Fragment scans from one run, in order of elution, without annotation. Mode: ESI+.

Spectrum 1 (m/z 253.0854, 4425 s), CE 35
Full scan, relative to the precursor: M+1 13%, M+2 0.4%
151.9860  100
153.0511  97
150.9839  79
240.1381  35
129.9925  32
239.0057  22
237.1210  19
227.1617  18
226.2355  17
130.8872  10
167.0806  9
209.1644  8
168.9159  8
199.1510  8

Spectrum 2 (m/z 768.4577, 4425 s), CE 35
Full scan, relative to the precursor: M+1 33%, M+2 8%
734.0168  100
752.2444  73
234.9999  70
734.8787  60
368.0744  57
253.2535  51
265.1355  48
716.9495  48
295.0182  42
617.2227  40
438.8118  37
638.6883  34
300.0705  32
359.7676  28

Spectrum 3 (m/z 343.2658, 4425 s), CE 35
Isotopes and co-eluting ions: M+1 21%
325.2594  100
314.3727  13
307.2746  5
315.3260  4

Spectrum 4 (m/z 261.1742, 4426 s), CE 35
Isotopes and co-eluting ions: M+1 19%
146.0473  100
164.0802  77
144.9898  73
244.1401  64
162.9981  47
206.0642  36
247.2344  17
202.1840  15
203.1497  5

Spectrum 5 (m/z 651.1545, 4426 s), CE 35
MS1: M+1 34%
271.0247  100
272.0679  99
520.0829  98
519.0753  23
566.0945  10
434.1874  5
476.2939  5
475.2159  4
433.1053  3

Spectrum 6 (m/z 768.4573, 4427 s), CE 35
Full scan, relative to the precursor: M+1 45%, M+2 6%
367.1636  100
278.7813  77
734.7283  73
234.7592  71
324.3545  59
325.1046  59
358.8716  48
673.1009  48
368.1774  44
251.0558  43
752.9756  42
352.0675  41
339.0047  39
422.3494  39

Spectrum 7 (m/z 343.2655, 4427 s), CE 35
325.2695  100
314.3552  12
307.2587  3

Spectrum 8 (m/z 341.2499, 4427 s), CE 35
323.2197  100
149.1547  4
247.2440  3
283.1648  3
121.0125  3

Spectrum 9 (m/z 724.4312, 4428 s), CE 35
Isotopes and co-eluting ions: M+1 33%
250.9842  100
234.9493  49
366.8057  48
263.0101  46
309.2155  36
322.9460  27
351.2157  24
689.0182  24
206.9643  23
365.2770  23
324.9885  19
321.0499  17
306.7910  15
383.1012  15

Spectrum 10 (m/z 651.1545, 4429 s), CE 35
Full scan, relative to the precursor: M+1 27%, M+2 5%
271.0758  100
519.0809  59
565.1173  6
433.0592  4
475.1150  3

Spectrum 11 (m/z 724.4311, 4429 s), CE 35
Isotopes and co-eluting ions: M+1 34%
250.9847  100
263.0675  74
411.0125  56
367.0982  44
234.8763  41
321.0490  40
219.0956  37
689.1279  35
322.8739  31
279.1259  28
706.9167  27
306.9485  26
658.1168  24
499.3076  22

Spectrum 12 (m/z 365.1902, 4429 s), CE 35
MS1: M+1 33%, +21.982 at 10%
122.9088  100
243.1525  35
275.0984  29
347.3436  14
346.7182  5
202.9285  3

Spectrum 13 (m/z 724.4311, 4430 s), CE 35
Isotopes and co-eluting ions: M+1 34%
707.2779  100
322.9102  97
412.0594  91
410.9722  88
235.1915  86
689.7358  73
366.7297  72
279.0087  68
250.8723  67
688.7741  53
208.2530  52
671.4714  41
575.1694  37
207.0769  36

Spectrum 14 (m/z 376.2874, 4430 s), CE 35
358.3735  100
359.1131  28
260.1086  27
357.7401  23
334.0157  19
340.3489  19
340.9974  17
344.1798  17
366.3435  15
304.2420  15
273.9890  15
235.1911  13
227.0863  12
327.0557  10

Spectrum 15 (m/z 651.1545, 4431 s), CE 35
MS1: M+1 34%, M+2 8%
271.0477  100
519.0874  56
565.0757  6
433.1080  6

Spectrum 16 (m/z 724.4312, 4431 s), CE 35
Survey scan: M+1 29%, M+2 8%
234.9034  100
251.1637  73
263.0669  64
322.9933  40
688.9166  39
219.0760  39
207.1161  34
278.9100  29
411.1018  27
295.1614  25
367.1819  25
350.7573  23
498.9654  14
321.1631  14

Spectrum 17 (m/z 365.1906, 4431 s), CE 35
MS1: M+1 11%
122.9572  100
243.1785  40
275.0966  25
347.2892  12
203.1175  3
176.8890  3

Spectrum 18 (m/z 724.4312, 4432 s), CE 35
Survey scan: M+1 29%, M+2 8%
366.9946  100
251.0724  88
218.9769  88
688.9286  74
689.7407  69
279.0727  69
207.0612  61
234.9286  58
263.1014  55
707.3037  46
235.8857  42
411.3528  40
412.0759  39
455.1497  38

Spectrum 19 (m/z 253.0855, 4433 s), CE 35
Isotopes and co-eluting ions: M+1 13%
151.0006  100
238.0162  14
129.0168  11
225.2063  10
197.1210  5
239.0823  3

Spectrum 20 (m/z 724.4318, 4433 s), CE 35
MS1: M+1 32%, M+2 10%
234.9476  100
366.9062  93
251.0455  63
278.9021  63
262.9980  58
411.0713  53
219.0128  49
689.6031  33
322.7410  31
350.8822  28
264.1648  27
323.7415  27
688.8348  26
498.5126  24

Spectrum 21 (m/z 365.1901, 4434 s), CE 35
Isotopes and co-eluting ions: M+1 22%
122.8690  100
243.2106  31
275.1795  18
347.2071  15

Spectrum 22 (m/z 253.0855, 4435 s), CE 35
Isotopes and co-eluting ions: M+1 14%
150.9518  100
238.1072  13
128.9849  10
225.0439  8
196.9877  5
151.9648  5
179.1279  3

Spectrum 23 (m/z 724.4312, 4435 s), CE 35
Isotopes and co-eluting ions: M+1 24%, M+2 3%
309.1253  100
410.8077  86
323.0514  81
690.3996  73
220.0333  67
325.0662  63
253.2056  63
679.9720  62
263.1512  60
206.9655  56
234.9536  51
278.9169  46
252.1429  46
264.1989  44

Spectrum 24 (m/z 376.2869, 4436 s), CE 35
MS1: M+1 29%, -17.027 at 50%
358.3247  100
359.1252  50
348.1420  19
341.2825  19
123.0004  18
361.3728  17
194.0787  13
295.1763  12
335.1873  12
319.8957  11
334.3035  11
317.2048  9
241.1236  9
314.3321  9

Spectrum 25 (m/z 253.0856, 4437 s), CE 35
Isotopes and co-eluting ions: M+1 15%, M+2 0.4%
151.0458  100
238.0479  14
128.9829  11
225.2396  9
179.0502  4
197.0507  4
235.0679  4

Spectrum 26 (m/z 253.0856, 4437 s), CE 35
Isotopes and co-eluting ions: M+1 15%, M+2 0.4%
151.0006  100
151.9785  24
238.0540  17
129.0147  10
225.1203  10
239.1551  7
197.0772  5
179.0486  4
226.0849  4

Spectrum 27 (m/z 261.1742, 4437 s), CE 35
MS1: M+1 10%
144.9404  100
163.0145  67
243.1426  41
206.0752  9
247.1237  5

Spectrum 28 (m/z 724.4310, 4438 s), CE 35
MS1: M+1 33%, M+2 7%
278.9118  100
252.9179  86
265.1455  75
262.9295  69
234.8664  67
440.9441  60
368.1927  59
279.9257  53
236.1407  49
690.1661  47
690.9543  45
411.7885  45
708.2038  40
221.1578  39

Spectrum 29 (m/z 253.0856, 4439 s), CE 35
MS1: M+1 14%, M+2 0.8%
150.9656  100
151.9604  32
238.0541  12
225.0795  8
239.1835  8
128.9917  8
197.1555  5
129.8788  4
226.1357  3

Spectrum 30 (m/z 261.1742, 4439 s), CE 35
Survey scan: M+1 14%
144.9808  100
162.9309  65
243.0785  38

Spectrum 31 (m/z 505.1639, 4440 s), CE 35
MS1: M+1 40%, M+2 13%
301.1315  100
313.0077  66
311.1935  48
487.2891  39
282.3271  30
469.2006  26
379.3765  23
443.1378  22
459.2518  21
309.3504  21
486.4525  20
431.3386  20
463.4105  19
460.7976  17

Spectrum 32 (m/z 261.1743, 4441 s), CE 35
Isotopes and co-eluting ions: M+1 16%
145.0083  100
163.0465  59
243.0926  36

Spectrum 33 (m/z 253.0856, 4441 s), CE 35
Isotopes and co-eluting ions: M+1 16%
150.9530  100
152.0386  52
239.0654  14
226.1376  10
128.9751  8
238.1170  6
197.1737  6
130.0225  6
198.1886  5
225.0007  5
235.9332  4
153.0176  4

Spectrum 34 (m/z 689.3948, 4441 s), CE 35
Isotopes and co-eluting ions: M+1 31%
645.2480  100
596.4892  76
671.1249  72
603.1994  66
309.0595  58
629.2794  57
646.0945  52
283.1999  36
341.0657  35
416.3589  32
419.1503  28
643.0776  28
483.0312  27
513.2438  26

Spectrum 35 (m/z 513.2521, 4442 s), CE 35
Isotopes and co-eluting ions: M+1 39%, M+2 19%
253.1641  100
453.1183  69
495.1801  43
393.1354  25
331.3881  20
285.1060  19
375.2996  17
324.9178  16
423.1703  16
494.5196  14
295.1200  14
311.3178  14
369.2985  12
383.3544  12

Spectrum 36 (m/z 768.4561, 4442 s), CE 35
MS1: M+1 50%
251.0403  100
234.7938  79
351.3828  70
278.9918  64
367.1213  59
470.6908  58
751.6799  42
301.9832  41
262.9858  40
395.2378  38
750.2004  37
438.8694  31
411.0329  31
604.1744  30

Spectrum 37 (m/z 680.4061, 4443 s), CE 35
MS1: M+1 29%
251.0712  100
367.0774  73
206.9508  70
263.1999  54
295.0700  49
219.0311  45
644.6475  45
278.8712  44
350.8439  42
662.4155  40
234.7686  40
323.2405  30
411.1108  30
321.0681  29

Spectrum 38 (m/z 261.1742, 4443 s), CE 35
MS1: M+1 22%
146.0455  100
145.0035  83
206.1071  76
244.1348  61
163.0809  56
163.9838  52
247.1127  50
202.0561  23
243.1127  19
203.1225  7

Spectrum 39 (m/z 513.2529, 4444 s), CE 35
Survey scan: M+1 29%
253.1627  100
495.3998  59
389.8236  37
425.1741  32
453.1426  28
423.0471  26
392.7092  24
383.2324  24
196.9293  24
325.2235  23
494.5225  21
367.1660  20
437.8508  20
439.3399  20

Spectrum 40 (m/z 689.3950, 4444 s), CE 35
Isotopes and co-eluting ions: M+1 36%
671.4050  100
645.1831  82
430.2570  34
335.1619  30
653.3895  30
543.6740  29
389.4329  29
527.0780  28
267.2422  24
233.2852  23
369.2053  21
603.4862  20
271.0158  18
523.0952  16

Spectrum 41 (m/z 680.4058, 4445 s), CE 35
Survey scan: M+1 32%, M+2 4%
251.0877  100
234.9696  99
366.9905  81
207.0208  68
322.9645  59
263.0880  59
645.0587  44
350.7973  37
410.9652  37
644.3742  32
278.7333  32
219.0056  30
338.9000  28
294.7536  27

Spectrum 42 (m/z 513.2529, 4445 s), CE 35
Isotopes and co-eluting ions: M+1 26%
253.1569  100
495.3094  37
393.1030  22
453.0124  21
423.4112  14
367.1055  12
454.3246  11
383.0637  9
441.0940  8
311.2858  7
496.2656  7
371.2238  7
397.3035  6
309.2079  6

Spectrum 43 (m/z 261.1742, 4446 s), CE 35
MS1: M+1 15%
145.0445  100
145.9865  86
162.9625  63
206.0983  61
244.1592  53
163.9730  51
247.1516  38
243.2009  33
202.0750  16
203.1283  6
246.1961  3

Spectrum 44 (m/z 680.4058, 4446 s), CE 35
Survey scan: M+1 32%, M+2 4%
301.1723  100
549.0925  56
367.1072  15
286.1607  13
251.0672  12
322.9277  10
644.9266  9
645.9279  8
263.1353  8
595.1300  7
663.2440  7
218.9839  7
207.0280  6
278.8296  6

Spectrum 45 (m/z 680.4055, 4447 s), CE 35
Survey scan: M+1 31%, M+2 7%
251.1133  100
367.0679  94
235.1390  89
644.7916  84
207.1013  84
322.9227  83
263.0697  82
278.9760  64
219.0616  52
309.3487  38
410.9944  37
455.1620  35
338.7666  33
294.9690  26

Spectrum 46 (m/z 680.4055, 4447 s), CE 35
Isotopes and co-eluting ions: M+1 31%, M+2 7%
301.0284  100
549.1356  48
234.9489  24
250.9786  20
367.0516  18
323.0473  18
645.0762  17
278.9700  15
263.0717  14
218.8706  10
645.9953  9
595.1242  8
338.8470  7
412.1998  7

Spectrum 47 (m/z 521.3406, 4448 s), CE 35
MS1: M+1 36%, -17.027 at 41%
261.1649  100
503.1659  16
504.1941  7
475.6589  7
435.1053  5
272.0240  4
271.2549  4
405.2308  3
461.4833  3
477.3043  3
349.4182  3
361.2367  3

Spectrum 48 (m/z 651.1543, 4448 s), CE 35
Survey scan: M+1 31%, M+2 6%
271.0840  100
272.0707  90
520.2078  86
519.2170  36
566.1951  10
434.2127  10
475.5321  4

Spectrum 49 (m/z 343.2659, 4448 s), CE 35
325.2032  100
314.3659  10

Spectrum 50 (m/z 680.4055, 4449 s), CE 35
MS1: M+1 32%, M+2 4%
301.0623  100
549.0939  54
234.9885  45
366.8577  33
250.9879  31
278.9966  30
644.6194  28
322.8615  26
206.9869  24
263.0327  22
219.0225  22
411.0923  21
454.8000  16
645.4542  15

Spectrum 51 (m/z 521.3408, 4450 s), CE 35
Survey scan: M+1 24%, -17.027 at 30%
261.1532  100
503.2358  21
504.1269  16
273.0588  12
502.5921  9
271.0402  8
435.1478  6
243.0175  5
357.4371  4
463.3354  4
293.2660  3

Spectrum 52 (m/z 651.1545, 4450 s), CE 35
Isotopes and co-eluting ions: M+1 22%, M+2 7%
271.0394  100
520.1586  94
272.0557  94
519.2312  31
566.2507  12
434.0648  7
403.9905  5
502.0920  4
433.0825  4
608.2560  4
476.1541  4
565.6133  3

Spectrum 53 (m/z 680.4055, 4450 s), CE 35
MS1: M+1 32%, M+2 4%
302.1696  100
301.0845  73
550.2866  34
646.8600  26
367.1396  25
235.9135  23
253.0926  22
368.0392  20
265.0993  20
209.0992  19
234.7366  18
250.9510  18
325.0748  17
645.9724  14

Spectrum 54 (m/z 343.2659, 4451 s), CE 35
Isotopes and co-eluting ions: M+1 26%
325.2851  100
314.3641  15
307.2391  4

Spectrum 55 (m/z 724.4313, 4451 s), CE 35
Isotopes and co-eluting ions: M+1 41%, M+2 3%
251.0525  100
234.8382  86
262.9618  66
278.9852  55
688.9355  51
411.1481  50
367.0663  43
688.1636  40
499.0079  31
219.0120  30
350.9961  24
324.8061  21
295.0657  19
207.1224  18

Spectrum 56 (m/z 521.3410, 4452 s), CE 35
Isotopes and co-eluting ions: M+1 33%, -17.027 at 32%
261.1400  100
503.2891  10
463.1755  4
271.2456  4

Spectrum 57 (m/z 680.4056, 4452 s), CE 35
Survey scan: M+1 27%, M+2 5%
302.0923  100
301.1852  81
646.9734  79
550.1916  64
253.0126  53
235.9538  42
322.7787  34
368.3954  31
367.0305  30
604.0266  28
506.0853  27
664.3183  25
209.1158  24
251.0037  23

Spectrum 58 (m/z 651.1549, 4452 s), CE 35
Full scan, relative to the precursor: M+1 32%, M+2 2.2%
271.0610  100
520.1935  87
272.0592  85
519.3333  35
566.1942  6
433.3147  4
476.2575  4
565.2087  4

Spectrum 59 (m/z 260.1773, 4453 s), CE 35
161.9867  100
143.9337  88
144.9833  80
242.2069  41
243.2722  37

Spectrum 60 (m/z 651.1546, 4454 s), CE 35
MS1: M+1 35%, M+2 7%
271.0797  100
519.0209  63
565.1459  5
433.0261  5

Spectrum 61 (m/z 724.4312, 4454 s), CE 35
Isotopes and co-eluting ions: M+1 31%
263.0390  100
251.0766  72
235.0393  60
366.9834  60
688.9957  49
207.0271  46
322.9911  44
279.0616  43
411.0682  38
218.8712  32
295.0826  23
553.2473  16
454.8599  16
688.2527  14

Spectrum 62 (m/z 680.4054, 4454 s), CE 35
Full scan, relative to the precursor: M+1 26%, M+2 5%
301.1467  100
367.1028  89
302.1866  87
235.0266  73
646.8517  72
265.1849  57
278.9521  55
550.1213  51
645.7126  51
253.0182  51
252.1020  40
264.1939  39
368.1524  37
324.0732  34

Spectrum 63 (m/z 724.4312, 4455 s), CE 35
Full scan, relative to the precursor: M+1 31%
707.5452  100
235.0980  90
563.2687  86
252.1374  75
251.1153  72
323.2906  57
219.1342  55
689.3378  44
617.2448  41
280.1232  39
490.8582  39
679.1492  35
278.8471  35
207.0719  32

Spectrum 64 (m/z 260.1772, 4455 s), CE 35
162.0257  100
145.0672  85
144.0326  84
242.1395  37
243.2325  34

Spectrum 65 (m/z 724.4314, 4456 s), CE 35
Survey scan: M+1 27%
251.0541  100
366.9453  96
235.0771  74
411.1110  63
322.9959  61
263.1401  57
279.0117  40
295.0009  36
688.9124  34
455.3276  31
219.1568  31
688.2133  27
559.2565  26
338.7818  25

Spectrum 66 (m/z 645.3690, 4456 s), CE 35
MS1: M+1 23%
627.4915  100
515.2835  51
557.3558  44
609.3506  34
395.1490  31
610.2263  31
495.2563  30
499.4265  29
445.4706  29
636.0547  27
530.9891  27
437.1855  26
599.2895  25
536.2694  24

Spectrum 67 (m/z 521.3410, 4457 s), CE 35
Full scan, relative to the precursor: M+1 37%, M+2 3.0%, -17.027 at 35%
261.1609  100
262.2841  63
504.3732  50
505.2984  36
476.6736  19
162.8110  13
462.2206  12
284.2924  10
343.8630  10
308.1188  9
424.2778  8
294.0106  7
420.2196  7
475.7598  6

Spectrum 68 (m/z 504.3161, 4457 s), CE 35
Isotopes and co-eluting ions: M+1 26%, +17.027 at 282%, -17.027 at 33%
486.4754  100
325.2325  64
487.3123  45
310.1536  33
423.6910  30
469.2686  22
174.9701  17
458.9103  14
323.1843  12
188.1422  11
416.4521  11
270.1023  10
395.3319  9
472.7349  8

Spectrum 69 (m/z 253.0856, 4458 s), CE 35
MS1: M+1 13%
150.9559  100
238.1212  15
129.0050  12
225.0476  10
197.0238  7
178.9828  5
235.1638  5
167.0341  3
151.9918  3

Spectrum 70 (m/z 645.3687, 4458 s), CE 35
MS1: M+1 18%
627.3624  100
497.2279  57
441.1728  41
585.9399  26
509.5035  21
397.4753  20
594.9778  16
389.2877  16
600.2907  16
576.2291  14
251.0250  13
555.2539  13
513.3592  12
601.4827  12

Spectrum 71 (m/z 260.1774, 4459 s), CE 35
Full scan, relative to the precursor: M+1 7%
162.0451  100
143.9791  81
145.0786  80
243.1991  33
242.1103  31

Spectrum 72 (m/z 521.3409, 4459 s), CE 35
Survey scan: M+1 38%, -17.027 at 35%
262.2498  100
261.0355  49
505.1158  34
504.1766  28
487.0728  20
295.3266  13
342.9623  13
478.3867  12
424.3491  7
489.2278  7
307.2359  7
471.1384  7
244.2400  6
465.6818  5

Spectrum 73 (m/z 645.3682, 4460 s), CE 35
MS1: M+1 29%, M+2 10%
627.1388  100
613.0791  36
365.2654  36
403.0761  34
599.4294  31
626.4988  25
614.3871  23
458.9614  22
628.0685  22
383.4283  20
512.3426  17
543.0394  15
377.2859  14
323.1338  14

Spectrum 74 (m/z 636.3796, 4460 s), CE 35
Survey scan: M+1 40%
251.1194  100
600.9667  76
234.9931  74
263.0693  66
207.0414  63
323.0711  63
338.8746  45
219.0363  42
190.9726  39
367.0753  36
278.8794  30
294.9608  25
528.9467  21
351.0055  19

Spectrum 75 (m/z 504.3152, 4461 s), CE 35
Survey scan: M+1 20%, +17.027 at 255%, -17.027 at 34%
487.2575  100
486.3902  92
309.2776  35
469.2520  29
325.0772  19
492.9308  17
458.9629  15
458.0267  15
439.4522  11
299.3059  11
420.2363  11
423.1831  9
496.1020  8
179.2135  8

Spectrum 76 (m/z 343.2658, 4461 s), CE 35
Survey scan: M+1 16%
325.2279  100
307.2660  3

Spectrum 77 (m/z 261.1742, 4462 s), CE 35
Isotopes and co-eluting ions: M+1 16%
144.9922  100
163.0501  63
243.1254  37

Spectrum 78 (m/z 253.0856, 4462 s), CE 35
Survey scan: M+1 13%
151.0343  100
253.0878  88
225.1989  14
238.1323  13
128.9965  12
235.1086  10
151.9556  5
197.0965  5

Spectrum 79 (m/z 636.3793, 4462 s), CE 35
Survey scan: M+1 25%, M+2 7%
600.7632  100
322.8931  75
251.0998  73
235.0102  53
278.9226  49
206.9264  41
263.0581  40
191.0184  35
219.0369  34
410.9696  33
367.1027  33
306.9515  19
350.9172  17
309.3025  16

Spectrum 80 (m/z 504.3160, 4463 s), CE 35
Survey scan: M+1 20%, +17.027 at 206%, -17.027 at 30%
487.3956  100
486.4359  90
310.3307  48
463.1400  42
325.3104  38
469.2062  35
309.1619  34
485.1441  32
254.0373  32
440.9296  28
458.3538  24
494.8103  21
301.2423  21
193.0720  17

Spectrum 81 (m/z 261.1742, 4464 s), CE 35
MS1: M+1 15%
145.0069  100
162.9917  57
243.0815  35

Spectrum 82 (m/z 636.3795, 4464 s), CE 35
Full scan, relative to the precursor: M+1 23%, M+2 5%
250.9538  100
367.0466  82
323.0178  79
235.0186  68
600.4808  64
190.9922  63
219.0478  58
263.1189  58
207.0720  55
278.9692  45
601.1577  43
410.8965  27
309.0839  22
350.9690  22

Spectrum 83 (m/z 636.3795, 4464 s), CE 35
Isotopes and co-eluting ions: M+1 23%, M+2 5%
601.9178  100
234.9512  69
322.9282  68
251.0305  58
324.0828  56
601.1558  49
252.0406  39
191.0251  35
301.1865  28
236.0222  25
412.0474  25
367.2000  25
368.0266  25
264.0181  23

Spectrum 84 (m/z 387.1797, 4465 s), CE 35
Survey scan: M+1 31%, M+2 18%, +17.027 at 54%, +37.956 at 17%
340.3724  100
314.2248  50
281.1104  44
369.2328  42
262.9567  32
355.0955  31
126.9957  20
255.1583  20
118.9787  13
326.3913  12
324.3328  10
265.2014  9
295.8523  8
137.0120  8

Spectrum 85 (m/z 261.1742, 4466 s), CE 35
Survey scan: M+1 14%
145.0173  100
163.0384  58
243.1225  34

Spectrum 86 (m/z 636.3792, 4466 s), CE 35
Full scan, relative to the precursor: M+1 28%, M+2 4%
251.0039  100
322.9739  94
602.0417  90
234.9593  87
366.9467  82
252.0398  75
190.8940  69
367.9274  65
219.0196  46
324.0549  44
263.9892  43
220.0437  40
207.0301  37
279.0154  37

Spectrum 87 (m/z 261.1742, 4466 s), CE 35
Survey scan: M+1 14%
145.9786  100
244.2365  65
144.9922  61
163.9510  60
162.9647  43
206.0897  12
247.1721  5
243.1242  3
202.1027  3

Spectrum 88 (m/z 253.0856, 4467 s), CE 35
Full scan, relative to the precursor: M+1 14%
253.0841  100
150.9450  25
151.9990  8
128.9975  3
238.2698  3
239.2374  2
225.2096  1
197.1220  1
129.9644  1
236.1710  1
226.2075  1

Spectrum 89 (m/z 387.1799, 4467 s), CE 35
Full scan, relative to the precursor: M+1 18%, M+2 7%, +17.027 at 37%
340.3793  100
281.0974  48
263.0271  40
314.3306  40
369.2284  31
341.3900  30
368.4502  25
355.1070  23
127.0339  21
326.3307  17
119.0115  15
265.1798  11
245.0671  11
351.2149  9

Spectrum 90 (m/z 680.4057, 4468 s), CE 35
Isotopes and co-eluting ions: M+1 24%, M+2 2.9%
644.8218  100
366.9713  83
251.1259  82
234.9193  79
323.0065  64
262.9417  60
207.0454  53
279.0355  51
411.0277  40
218.9931  37
350.8422  28
454.9739  24
306.8350  21
295.0299  20

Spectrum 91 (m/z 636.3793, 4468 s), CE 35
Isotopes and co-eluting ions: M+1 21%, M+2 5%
601.8315  100
251.0019  80
322.9322  62
234.9401  56
252.0845  53
278.7878  52
366.9287  50
600.8755  45
191.0163  44
323.9442  39
207.1236  37
218.9966  34
264.1348  31
263.1040  30

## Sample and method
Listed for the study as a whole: Petroselinum crispum, blank sample
Acquired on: LTQ-FT (Thermo Fisher Scientific)
Run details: tissue: shoot; cultivar: Paramount; treatment: greenhouse grown, 15N labeled; organism: Petroselinum crispum
Dataset: LC-MS analysis of parsley
